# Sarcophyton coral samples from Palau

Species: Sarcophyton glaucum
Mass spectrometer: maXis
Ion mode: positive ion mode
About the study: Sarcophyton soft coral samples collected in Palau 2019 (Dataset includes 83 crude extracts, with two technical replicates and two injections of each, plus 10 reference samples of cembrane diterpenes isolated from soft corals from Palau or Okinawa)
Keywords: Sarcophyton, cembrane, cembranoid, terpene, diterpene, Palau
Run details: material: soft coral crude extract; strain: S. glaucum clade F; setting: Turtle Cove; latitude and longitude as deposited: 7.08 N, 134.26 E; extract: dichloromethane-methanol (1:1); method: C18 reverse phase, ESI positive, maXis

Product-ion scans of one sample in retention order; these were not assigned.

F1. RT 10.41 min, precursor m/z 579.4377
mass,rel_int
93.0419,0.01
95.0183,0.01
97.0721,0.01
105.0425,0.01
107.0583,0.01
119.0618,0.01
121.0750,0.01
131.0612,0.01
133.0780,0.02
135.0569,0.01
135.0913,0.01
137.0730,0.01
147.0937,0.01
151.0889,0.01
157.0803,0.01
159.0943,0.01
161.1104,0.01
165.1066,0.01
171.0972,0.01
297.1949,0.01
321.1731,0.02
323.1872,0.19
324.1918,0.04
325.2024,0.08
326.2025,0.02
327.2174,0.02
341.2006,0.01
457.3679,0.01
463.2924,0.01
464.3018,0.03
465.2993,0.01
517.4162,0.01
576.4295,0.13
577.3165,0.01
577.4259,0.16
579.4379,1.00

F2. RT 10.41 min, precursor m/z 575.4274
mass,rel_int
77.0079,0.01
105.0431,0.02
107.0597,0.04
109.0721,0.01
119.0588,0.03
133.0762,0.05
135.0935,0.02
137.0739,0.03
159.0978,0.03
161.0773,0.02
173.0748,0.01
186.0499,0.02
187.1282,0.02
191.1222,0.02
196.0872,0.01
201.1387,0.01
209.0650,0.02
301.2022,0.02
317.1937,0.03
318.2071,0.02
320.2435,0.02
321.1714,0.06
322.1774,0.03
323.1865,0.28
325.2124,0.02
339.1842,0.01
351.1708,0.06
352.1713,0.03
463.2988,0.24
464.3030,0.05
516.4474,0.01
558.4390,0.01
572.4949,0.07
573.4490,0.23
573.4768,0.20
575.4261,1.00

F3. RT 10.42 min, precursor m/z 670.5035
mass,rel_int
109.0733,0.02
129.9764,0.02
135.0928,0.04
147.9889,0.05
151.0513,0.02
161.1082,0.02
179.0616,0.02
356.2192,0.02
371.2123,0.02
374.2610,0.02
411.2589,0.02
413.2479,0.02
416.2477,0.02
417.3030,0.47
418.3052,0.11
428.2354,0.02
446.2462,0.10
447.2421,0.02
535.4031,0.02
542.4894,0.03
543.4947,0.02
558.3763,0.18
559.3765,0.08
560.4995,0.03
561.4962,0.03
563.3576,0.04
599.4592,0.02
609.4471,0.02
609.4844,0.02
611.4646,0.04
613.4696,0.02
667.4070,0.04
667.5060,0.27
668.4336,0.02
668.5157,0.19
670.5034,1.00

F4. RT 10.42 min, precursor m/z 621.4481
mass,rel_int
119.0622,0.04
248.9676,0.06
269.9226,0.05
289.9290,0.05
307.1879,0.04
331.9456,0.09
341.1942,0.04
351.9523,0.09
353.9459,0.05
363.2434,0.04
365.1998,1.00
366.2015,0.19
367.2129,0.09
367.2548,0.04
369.2262,0.05
393.9628,0.26
395.9581,0.07
413.9716,0.11
415.9628,0.09
455.9834,0.14
457.9845,0.04
475.9898,0.23
477.9858,0.29
478.9754,0.05
540.0041,0.81
541.0063,0.10
558.0151,0.31
561.4288,0.14
562.4294,0.07
563.4393,0.10
564.4572,0.04
565.4568,0.11
618.4768,0.07
619.4294,0.06
619.4841,0.09
621.4460,0.72

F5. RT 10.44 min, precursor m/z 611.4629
mass,rel_int
107.0590,0.01
109.0753,0.01
121.0750,0.01
133.0760,0.01
147.0974,0.01
159.0956,0.01
171.0946,0.02
173.1130,0.01
201.1477,0.01
225.1476,0.01
296.3215,0.01
307.1906,0.01
310.2996,0.01
325.2018,0.01
327.2236,0.02
340.3123,0.02
341.1986,0.01
352.1865,0.01
353.2007,0.11
354.2049,0.03
355.2149,0.19
356.2171,0.05
357.1875,0.01
357.2301,0.06
358.2318,0.01
359.2134,0.01
377.2990,0.02
551.4491,0.01
553.4502,0.01
555.4420,0.01
608.4257,0.20
608.6691,0.04
609.3239,0.01
609.4465,0.35
609.6779,0.02
611.4633,1.00

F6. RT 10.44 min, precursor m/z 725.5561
mass,rel_int
337.2625,0.01
338.2672,0.01
409.2655,0.01
469.3102,0.32
470.3133,0.10
471.3169,0.02
495.2621,0.01
497.3391,0.01
551.3279,0.01
593.5149,0.03
594.5142,0.01
665.5222,0.01
685.4402,0.02
722.5348,0.01
723.5581,0.01
725.5563,1.00

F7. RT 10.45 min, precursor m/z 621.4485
mass,rel_int
147.0941,0.05
159.0941,0.05
323.1872,0.04
331.9440,0.05
333.9357,0.05
339.1824,0.06
341.1995,0.06
351.9515,0.05
365.2000,0.75
365.2534,0.06
366.2056,0.17
367.2161,0.05
367.2683,0.08
369.2310,0.08
373.9619,0.05
393.9621,0.15
395.9614,0.05
413.9707,0.07
415.9688,0.09
455.9832,0.12
457.9810,0.06
475.9902,0.19
477.9834,0.36
478.9752,0.05
540.0039,0.96
541.0090,0.06
558.0134,0.34
559.0189,0.05
561.4213,0.12
562.4276,0.08
563.4431,0.17
564.4438,0.11
565.4583,0.22
618.4854,0.08
619.4707,0.17
621.4502,1.00

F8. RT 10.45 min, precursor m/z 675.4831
mass,rel_int
133.0798,0.01
147.0967,0.01
161.1095,0.01
349.1869,0.02
375.2477,0.02
381.3416,0.02
417.3046,0.11
418.3132,0.02
419.2426,0.02
451.2226,0.03
563.3545,0.11
564.3585,0.05
565.3635,0.01
610.5048,0.01
613.4544,0.01
646.5467,0.01
672.5016,0.05
673.3904,0.01
673.5406,1.00
675.4839,0.93

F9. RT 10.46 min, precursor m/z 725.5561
mass,rel_int
109.0756,0.01
337.2650,0.02
338.2650,0.01
409.2665,0.01
469.3098,0.46
470.3134,0.12
471.3175,0.03
497.3420,0.01
551.3262,0.01
593.5126,0.03
594.5207,0.01
665.4929,0.01
686.4359,0.01
722.5495,0.01
723.5103,0.01
723.5562,0.01
725.5567,1.00

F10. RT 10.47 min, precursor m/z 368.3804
mass,rel_int
80.0271,0.03
110.0794,0.03
135.0560,0.03
284.9945,0.06
299.0534,0.04
327.2238,0.05
368.3802,1.00

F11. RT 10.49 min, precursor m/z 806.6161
mass,rel_int
806.6154,1.00

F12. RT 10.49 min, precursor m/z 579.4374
mass,rel_int
93.0416,0.02
95.0212,0.05
95.0577,0.03
107.0590,0.04
109.0751,0.02
119.0607,0.03
121.0778,0.03
123.0912,0.02
125.0723,0.02
131.0622,0.02
133.0772,0.02
135.0928,0.04
143.0632,0.02
145.0774,0.02
147.0957,0.02
149.0725,0.02
157.0805,0.03
159.0941,0.02
161.0751,0.03
163.0562,0.01
163.0911,0.02
175.0910,0.06
177.0680,0.01
217.1051,0.02
231.1237,0.04
301.2021,0.02
321.1751,0.02
323.1879,0.74
324.1917,0.17
325.2038,0.16
326.2042,0.02
327.2189,0.02
576.4304,0.02
576.5085,0.01
577.4211,1.00
579.4360,0.94

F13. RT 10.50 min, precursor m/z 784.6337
mass,rel_int
96.0530,0.03
121.0774,0.02
133.0766,0.02
147.0938,0.02
161.1118,0.02
247.2262,0.03
259.2278,0.17
260.2324,0.03
264.2567,0.02
276.2557,1.00
277.2586,0.21
278.2618,0.02
294.2671,0.12
295.2713,0.04
310.2973,0.03
328.3111,0.21
329.3130,0.05
366.3280,0.03
368.3066,0.02
394.3599,0.04
395.3601,0.02
406.3596,0.04
424.3727,0.16
425.3758,0.05
574.5577,0.02
575.5571,0.02
586.5534,0.35
587.5583,0.18
588.5678,0.10
589.5718,0.04
604.5648,0.20
605.5712,0.10
606.5739,0.02
766.6202,0.13
767.6255,0.07
768.6281,0.03

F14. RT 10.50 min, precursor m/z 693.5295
mass,rel_int
353.2220,0.01
411.2660,0.04
412.2711,0.01
436.2911,0.01
651.4802,0.01
690.5295,0.01
691.4491,0.01
691.5284,0.01
693.5292,1.00

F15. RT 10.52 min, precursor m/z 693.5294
mass,rel_int
353.2253,0.01
411.2664,0.04
412.2726,0.01
438.2910,0.01
651.4808,0.01
693.5292,1.00

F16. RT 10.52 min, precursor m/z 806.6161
mass,rel_int
376.3165,0.01
496.3159,0.01
803.6100,0.01
806.6154,1.00

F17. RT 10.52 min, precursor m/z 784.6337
mass,rel_int
94.0376,0.01
96.0511,0.03
108.0541,0.02
111.0900,0.02
121.0774,0.02
133.0757,0.02
147.0948,0.05
175.1266,0.01
233.2103,0.02
247.2240,0.04
259.2278,0.16
260.2344,0.04
276.2557,1.00
277.2594,0.22
278.2604,0.02
294.2673,0.11
310.2991,0.02
328.3105,0.19
329.3142,0.05
366.3300,0.03
368.3089,0.01
394.3616,0.06
406.3628,0.04
424.3723,0.13
425.3757,0.03
456.3271,0.02
574.5516,0.03
575.5611,0.02
586.5534,0.26
587.5559,0.14
588.5681,0.10
589.5735,0.03
604.5666,0.20
605.5712,0.10
766.6210,0.09
767.6259,0.05

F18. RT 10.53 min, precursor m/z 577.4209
mass,rel_int
95.0576,0.01
105.0433,0.01
121.0769,0.02
146.0786,0.01
149.1111,0.01
155.0869,0.01
159.0962,0.01
161.0765,0.01
163.0540,0.01
203.1241,0.01
211.1297,0.01
231.1224,0.01
276.2262,0.01
319.2431,0.01
321.1726,0.02
323.1871,0.07
324.1929,0.01
325.2035,0.07
326.2136,0.01
339.1830,0.01
353.0991,0.01
463.2946,0.01
574.4510,0.02
575.2834,0.01
575.3755,0.02
575.4261,0.06
577.4218,1.00

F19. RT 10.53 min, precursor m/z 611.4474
mass,rel_int
105.0426,0.04
161.1093,0.04
163.0549,0.04
179.1241,0.04
181.1053,0.06
253.1777,0.05
282.2682,0.07
296.3190,0.06
297.1954,0.05
299.1915,0.05
307.1932,0.04
310.2961,0.05
324.1871,0.04
325.2028,0.07
327.2178,0.12
340.3100,0.17
341.1945,0.04
341.3150,0.07
344.3390,0.06
351.1963,0.04
353.1983,0.24
354.2008,0.04
355.2154,0.53
356.2181,0.25
357.2298,0.66
358.2335,0.13
359.2189,0.07
590.6623,0.04
592.6055,0.07
608.4338,0.23
608.4747,0.24
608.5367,0.04
608.6700,0.21
609.3632,0.05
609.4478,1.00
609.6738,0.08

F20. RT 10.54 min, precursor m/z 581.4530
mass,rel_int
187.1290,0.01
231.1238,0.01
323.1891,0.07
324.1920,0.02
325.2037,0.13
326.2068,0.03
327.1861,0.01
327.2191,0.02
328.2301,0.01
537.4697,0.01
578.4259,0.06
578.5857,0.01
579.2894,0.01
579.3673,0.01
579.4394,0.17
581.4529,1.00

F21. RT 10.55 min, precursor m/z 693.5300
mass,rel_int
124.0170,0.02
152.0472,0.01
174.1116,0.01
186.1310,0.02
236.1473,0.01
289.2382,0.01
293.2226,0.01
307.1965,0.01
333.1909,0.01
335.1746,0.01
335.2483,0.01
361.2299,0.01
371.2773,0.01
374.2955,0.07
375.3071,0.01
376.3054,0.01
377.3113,0.01
383.3642,0.01
384.3648,0.01
411.2663,0.03
412.2722,0.01
434.2748,0.01
437.2721,0.01
438.2980,0.10
439.3069,0.01
545.4929,0.02
560.5065,0.01
563.4460,0.01
613.5505,0.01
630.5423,0.12
631.5478,0.05
632.5532,0.01
690.5249,0.01
691.4614,0.02
691.5192,0.03
693.5309,1.00

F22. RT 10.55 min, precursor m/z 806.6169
mass,rel_int
165.0706,0.01
496.3150,0.01
499.3351,0.01
626.5397,0.01
737.5601,0.01
738.5677,0.03
739.5846,0.01
786.6469,0.01
803.5426,0.01
803.6004,0.01
803.6583,0.01
804.6116,0.01
806.6157,1.00

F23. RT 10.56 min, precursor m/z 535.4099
mass,rel_int
95.0214,0.05
95.0574,0.01
96.0243,0.01
107.0595,0.01
109.0740,0.02
119.0633,0.01
121.0757,0.01
131.0620,0.02
133.0769,0.02
135.0916,0.01
145.0797,0.01
147.0932,0.01
149.0742,0.03
150.0751,0.01
159.0933,0.01
161.0757,0.01
163.0878,0.01
169.0812,0.01
175.1260,0.01
185.1121,0.01
199.1288,0.01
211.1305,0.01
217.1440,0.01
227.1690,0.01
251.1843,0.01
252.2516,0.01
264.2552,0.10
265.2560,0.02
282.2671,0.03
285.2101,0.01
307.1913,0.17
308.1971,0.05
325.2065,0.01
532.3840,0.01
533.4155,0.01
535.4101,1.00

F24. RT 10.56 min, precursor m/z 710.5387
mass,rel_int
135.0912,0.02
159.0939,0.02
209.0525,0.02
255.1149,0.02
265.0901,0.02
333.1940,0.03
351.1656,0.03
372.2587,0.03
377.3010,0.03
428.2340,0.02
453.2607,0.02
454.2926,0.58
455.2967,0.15
456.2941,0.07
457.2919,0.04
495.2688,0.05
551.3225,0.03
552.3254,0.02
607.3892,0.11
608.3977,0.05
639.4921,0.03
641.5118,0.06
642.5204,0.03
643.5458,0.03
653.4698,0.03
663.4579,0.04
707.4734,0.05
707.5488,0.23
708.5321,0.10
710.5390,1.00

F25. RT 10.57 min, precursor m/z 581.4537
mass,rel_int
91.0253,0.01
107.0584,0.01
109.0734,0.01
119.0595,0.01
123.0553,0.01
123.0910,0.01
125.0699,0.01
131.0611,0.01
135.0905,0.01
147.0937,0.01
149.0750,0.01
157.0802,0.01
159.0952,0.01
161.1110,0.01
173.1127,0.01
184.1058,0.01
209.0593,0.01
279.2134,0.01
285.2070,0.01
301.1988,0.01
323.1883,0.07
324.1891,0.02
324.2220,0.01
325.2033,0.22
326.2065,0.05
327.1866,0.01
327.2164,0.03
537.4578,0.01
563.4468,0.01
578.4209,0.03
579.3419,0.01
579.4362,0.18
581.4533,1.00

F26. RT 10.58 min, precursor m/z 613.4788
mass,rel_int
74.0649,0.01
121.0749,0.01
135.0910,0.01
161.1161,0.01
251.1158,0.01
269.1734,0.01
293.1239,0.01
294.2650,0.01
327.1797,0.01
327.2213,0.03
328.2245,0.01
340.3095,0.09
341.1960,0.02
341.3152,0.04
344.3445,0.02
354.1980,0.02
355.2156,0.20
356.1634,0.02
356.2199,0.04
357.2297,0.27
358.2390,0.05
359.2174,0.02
359.2505,0.04
360.2465,0.02
377.2947,0.02
553.4626,0.01
555.4315,0.02
560.4981,0.02
592.6007,0.03
610.3351,0.01
610.3853,0.01
610.4519,0.09
610.5973,0.02
611.3456,0.02
611.4647,0.85
613.4766,1.00

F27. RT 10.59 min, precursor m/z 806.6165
mass,rel_int
121.0771,0.01
147.0923,0.01
165.0725,0.01
184.0554,0.01
233.2106,0.01
239.1115,0.01
255.1949,0.01
291.1856,0.01
295.1423,0.01
343.2194,0.01
347.1868,0.02
383.3602,0.02
391.2448,0.01
403.2367,0.02
427.1988,0.02
499.3358,0.01
553.4385,0.01
560.4926,0.02
581.4605,0.01
739.5838,0.03
741.5682,0.01
803.5676,0.03
803.6201,0.02
804.5379,0.01
804.6106,0.04
804.7059,0.02
806.6161,1.00

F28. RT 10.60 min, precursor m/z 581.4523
mass,rel_int
93.0396,0.01
107.0579,0.02
109.0729,0.01
119.0596,0.02
121.0783,0.02
131.0617,0.02
133.0716,0.01
135.0917,0.01
145.0806,0.01
149.0741,0.02
149.1092,0.01
161.0764,0.01
161.1101,0.02
175.1255,0.02
201.1481,0.02
221.1357,0.01
229.1822,0.01
264.2565,0.01
282.2696,0.02
285.2070,0.01
295.1756,0.01
296.3213,0.01
301.2017,0.01
323.1878,0.09
324.1912,0.01
325.2037,0.34
326.2084,0.08
327.2151,0.05
329.1941,0.01
537.4628,0.01
578.4410,0.02
578.5856,0.01
578.6581,0.02
579.3425,0.02
579.4387,0.35
581.4518,1.00

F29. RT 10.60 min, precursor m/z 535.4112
mass,rel_int
95.0191,0.01
95.0611,0.03
96.0576,0.01
107.0586,0.02
109.0747,0.03
137.0696,0.01
145.0804,0.01
149.0741,0.02
161.1130,0.01
163.0913,0.02
175.1289,0.01
251.1881,0.01
252.2540,0.10
253.2560,0.01
256.2509,0.02
257.2614,0.01
264.2548,1.00
265.2594,0.11
277.1654,0.01
279.1572,0.03
281.1776,0.01
281.2815,0.01
282.2663,0.20
283.2700,0.02
299.2918,0.03
307.1925,0.06
381.7928,0.02
502.4954,0.02
518.2744,0.01
520.5112,0.02
532.3709,0.02
532.4510,0.02
533.3501,0.03
533.4136,0.02
533.4581,0.03
535.4112,0.39

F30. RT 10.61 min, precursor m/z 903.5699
mass,rel_int
427.1976,0.01
494.2670,0.02
503.2422,0.13
504.2467,0.03
520.2441,0.01
521.2491,0.06
522.2551,0.02
537.2474,0.17
538.2578,0.36
539.2625,0.11
540.2595,0.03
547.2329,0.03
565.2444,0.35
566.2432,0.13
567.2460,0.03
579.2563,0.02
581.2756,0.09
582.2780,0.05
606.2456,0.06
607.2573,0.17
608.2582,0.06
624.2578,0.11
625.2651,1.00
626.2688,0.37
627.2736,0.06
628.2757,0.02
629.2314,0.01
799.5643,0.03
800.5708,0.02
816.5563,0.01
885.5558,0.22
886.5601,0.15
887.5673,0.06
888.5709,0.02
901.6410,0.01
903.5688,0.94
